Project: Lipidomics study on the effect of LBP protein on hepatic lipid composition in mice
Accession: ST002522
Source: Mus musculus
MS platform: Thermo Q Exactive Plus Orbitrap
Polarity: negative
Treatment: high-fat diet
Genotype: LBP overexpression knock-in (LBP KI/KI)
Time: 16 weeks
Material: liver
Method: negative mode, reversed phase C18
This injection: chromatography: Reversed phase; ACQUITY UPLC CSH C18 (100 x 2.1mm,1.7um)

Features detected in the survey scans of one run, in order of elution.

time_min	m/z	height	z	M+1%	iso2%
15.38	390.904	5.7e4	-	-	-
15.38	315.831	5.4e4	-	-	-
15.38	527.356	5.1e4	-	-	-
15.38	297.169	4.4e4	-	-	-
15.38	317.828	4.4e4	-	-	-
15.38	207.101	3.9e4	-	-	-
15.38	562.146	3.9e4	-	-	-
15.38	376.889	3.7e4	-	-	-
15.38	257.937	3.7e4	-	-	-
15.38	325.236	3.5e4	-	-	-
15.40	356.700	2.2e5	-	-	-
15.40	264.765	1.7e5	-	-	-
15.40	1605.914	1.7e5	1	104	49
15.40	1527.897	1.1e5	1	94	88
15.40	1615.864	8.4e4	1	63	-
15.40	266.762	7.1e4	-	-	-
15.40	1673.898	6.8e4	1	123	-
15.40	1531.906	6.7e4	-	-	-
15.40	361.989	5.9e4	-	-	-
15.40	362.240	5.5e4	-	-	-
15.40	1599.886	5.1e4	-	-	-
15.40	272.796	3.8e4	-	-	-
15.40	358.698	3.6e4	-	-	-
15.42	214.950	6.0e4	-	-	-
15.42	1554.908	6.0e4	-	-	-
15.42	240.869	5.3e4	-	-	-
15.42	293.210	4.1e4	-	-	-
15.42	324.848	3.5e4	-	-	-
15.45	223.026	1.1e5	-	-	-
15.45	289.127	5.0e4	-	-	-
15.45	572.174	4.4e4	-	-	-
15.45	253.179	3.5e4	-	-	-
15.47	496.752	4.0e4	-	-	-
15.47	200.938	3.8e4	-	-	-
15.47	253.106	3.8e4	-	-	-
15.47	214.013	3.6e4	-	-	-
15.49	1563.940	1.2e5	1	82	-
15.49	888.528	6.3e4	-	-	-
15.49	255.122	5.3e4	-	-	-
15.49	1631.928	4.4e4	1	102	-
15.49	215.027	3.8e4	-	-	-
15.51	746.483	4.5e4	-	-	-
15.51	458.864	3.8e4	-	-	-
15.51	672.856	3.6e4	-	-	-
15.54	804.570	9.4e4	-	-	-
15.54	866.605	6.7e4	-	-	-
15.54	521.910	4.1e4	-	-	-
15.54	282.250	3.6e4	-	-	-
15.56	656.809	4.6e4	-	-	-
15.56	566.899	4.0e4	-	-	-
15.56	459.881	3.8e4	-	-	-
15.56	374.831	3.7e4	-	-	-
15.56	372.899	3.6e4	-	-	-
15.58	1499.984	1.1e5	1	73	-
15.58	556.877	5.5e4	-	-	-
15.58	395.906	4.6e4	-	-	-
15.58	537.897	4.5e4	-	-	-
15.58	692.851	4.1e4	-	-	-
15.58	662.830	3.8e4	-	-	-
15.58	782.826	3.7e4	-	-	-
15.58	570.833	3.5e4	-	-	-
15.60	636.824	5.0e4	-	-	-
15.60	526.851	4.9e4	-	-	-
15.60	366.872	4.3e4	-	-	-
15.60	734.825	4.2e4	-	-	-
15.60	434.859	4.1e4	-	-	-
15.60	580.863	4.0e4	-	-	-
15.63	470.869	3.6e4	-	-	-
15.65	714.839	5.5e4	-	-	-
15.67	508.872	4.4e4	-	-	-
15.67	594.840	4.2e4	-	-	-
15.67	534.826	3.6e4	-	-	-
15.70	1423.956	2.7e5	1	98	44
15.70	1445.938	9.5e4	1	94	-
15.72	1607.928	1.5e5	1	98	32
15.72	1530.914	6.3e4	1	88	-
15.72	1599.884	5.6e4	-	-	-
15.72	272.796	4.1e4	-	-	-
15.72	237.869	4.0e4	-	-	-
15.72	379.080	4.0e4	-	-	-
15.72	238.868	3.5e4	-	-	-
15.74	252.776	2.1e5	-	-	-
15.74	254.773	1.8e5	-	-	-
15.74	377.083	1.1e5	-	-	-
15.74	887.525	9.8e4	-	-	-
15.74	845.479	8.1e4	1	63	-
15.74	350.123	7.2e4	-	-	-
15.74	1676.917	6.1e4	-	-	-
15.74	1556.922	4.8e4	-	-	-
15.74	275.112	3.8e4	-	-	-
15.74	344.711	3.8e4	-	-	-
15.74	295.189	3.6e4	-	-	-
15.76	264.765	2.3e5	-	-	-
15.76	586.685	1.5e5	-	-	-
15.76	358.698	1.0e5	-	-	-
15.76	266.762	9.4e4	-	-	-
15.76	763.572	8.8e4	-	-	-
15.76	764.575	8.0e4	1	46	-
15.76	362.734	6.6e4	-	-	-
15.76	850.611	5.9e4	-	-	-
15.76	492.358	5.7e4	-	-	-
15.76	579.238	5.7e4	-	-	-
15.76	512.163	5.4e4	-	-	-
15.76	243.086	4.5e4	-	-	-
15.76	285.773	4.4e4	-	-	-
15.76	364.730	4.0e4	-	-	-
15.79	1497.968	1.9e5	1	99	-
15.79	587.687	1.6e5	-	-	-
15.79	247.808	9.4e4	-	-	-
15.79	1565.955	6.7e4	1	87	73
15.79	301.541	6.1e4	-	-	-
15.79	215.064	5.4e4	-	-	-
15.79	257.817	5.1e4	-	-	-
15.79	283.776	4.8e4	-	-	-
15.79	492.613	4.5e4	-	-	-
15.79	494.614	4.1e4	-	-	-
15.79	835.612	3.9e4	-	-	-
15.79	460.822	3.7e4	-	-	-
15.81	378.273	3.7e4	-	-	-
15.83	1501.999	6.3e4	-	-	-
15.83	537.094	4.6e4	-	-	-
15.83	404.927	4.1e4	-	-	-
15.86	376.901	9.4e4	-	-	-
15.86	249.962	3.7e4	-	-	-
15.86	410.862	3.6e4	-	-	-
15.86	523.086	3.6e4	-	-	-
15.88	507.872	6.9e4	-	-	-
15.88	580.863	5.5e4	-	-	-
15.88	434.859	4.9e4	-	-	-
15.88	322.902	4.9e4	-	-	-
15.88	366.872	4.6e4	-	-	-
15.88	493.239	4.4e4	-	-	-
15.88	576.860	3.8e4	-	-	-
15.88	672.856	3.7e4	-	-	-
15.88	634.819	3.7e4	-	-	-
15.88	792.855	3.5e4	-	-	-
15.90	656.882	1.1e5	-	-	-
15.90	296.888	9.2e4	-	-	-
15.90	500.849	6.6e4	-	-	-
15.90	240.927	6.3e4	-	-	-
15.90	425.862	5.4e4	-	-	-
15.90	568.836	4.9e4	-	-	-
15.90	429.857	4.2e4	-	-	-
15.90	636.824	4.0e4	-	-	-
15.90	718.851	3.9e4	-	-	-
15.93	298.885	7.2e4	-	-	-
15.93	375.875	7.1e4	-	-	-
15.93	556.877	4.7e4	-	-	-
15.93	640.837	4.6e4	-	-	-
15.93	488.890	3.8e4	-	-	-
15.95	820.736	1.6e5	-	-	-
15.95	502.846	4.2e4	-	-	-
15.95	265.949	4.0e4	-	-	-
15.95	470.869	3.8e4	-	-	-
15.95	248.054	3.7e4	-	-	-
15.97	279.855	6.9e4	-	-	-
15.97	575.861	3.7e4	-	-	-
15.97	497.844	3.5e4	-	-	-
15.99	325.860	5.3e4	-	-	-
16.02	1541.956	1.4e5	1	81	-
16.02	1143.600	9.8e4	-	-	-
16.02	357.876	6.8e4	-	-	-
16.02	1399.956	6.7e4	1	62	-
16.02	1609.941	6.4e4	1	78	-
16.02	1531.925	4.2e4	1	82	-
16.02	283.226	3.8e4	-	-	-
16.04	1499.983	9.8e4	1	102	62
16.04	401.120	7.6e4	-	-	-
16.04	241.143	7.4e4	-	-	-
16.04	358.698	6.1e4	-	-	-
16.04	270.799	4.6e4	-	-	-
16.04	472.831	3.7e4	-	-	-
16.04	259.117	3.6e4	-	-	-
16.06	223.026	1.2e5	-	-	-
16.06	245.101	3.5e4	-	-	-
16.08	435.891	1.8e5	-	-	-
16.11	281.174	5.6e4	-	-	-
16.11	336.892	4.1e4	-	-	-
16.11	227.163	3.8e4	-	-	-
16.13	455.099	8.1e4	-	-	-
16.13	292.771	5.2e4	-	-	-
16.13	257.101	4.8e4	-	-	-
16.13	317.878	3.7e4	-	-	-
16.20	443.067	5.4e4	-	-	-
16.20	209.116	4.1e4	-	-	-
16.20	251.127	3.6e4	-	-	-
16.22	223.026	1.2e5	-	-	-
16.22	239.058	8.5e4	-	-	-
16.22	974.814	7.8e4	1	90	-
16.22	415.039	5.8e4	-	-	-
16.22	334.136	4.5e4	-	-	-
16.22	392.893	3.8e4	-	-	-
16.22	207.835	3.7e4	-	-	-
16.22	624.865	3.6e4	-	-	-
16.22	266.019	3.6e4	-	-	-
16.22	420.903	3.6e4	-	-	-
16.24	208.943	5.6e4	-	-	-
16.24	443.828	3.7e4	-	-	-
16.27	439.885	1.3e5	-	-	-
16.27	243.195	5.4e4	-	-	-
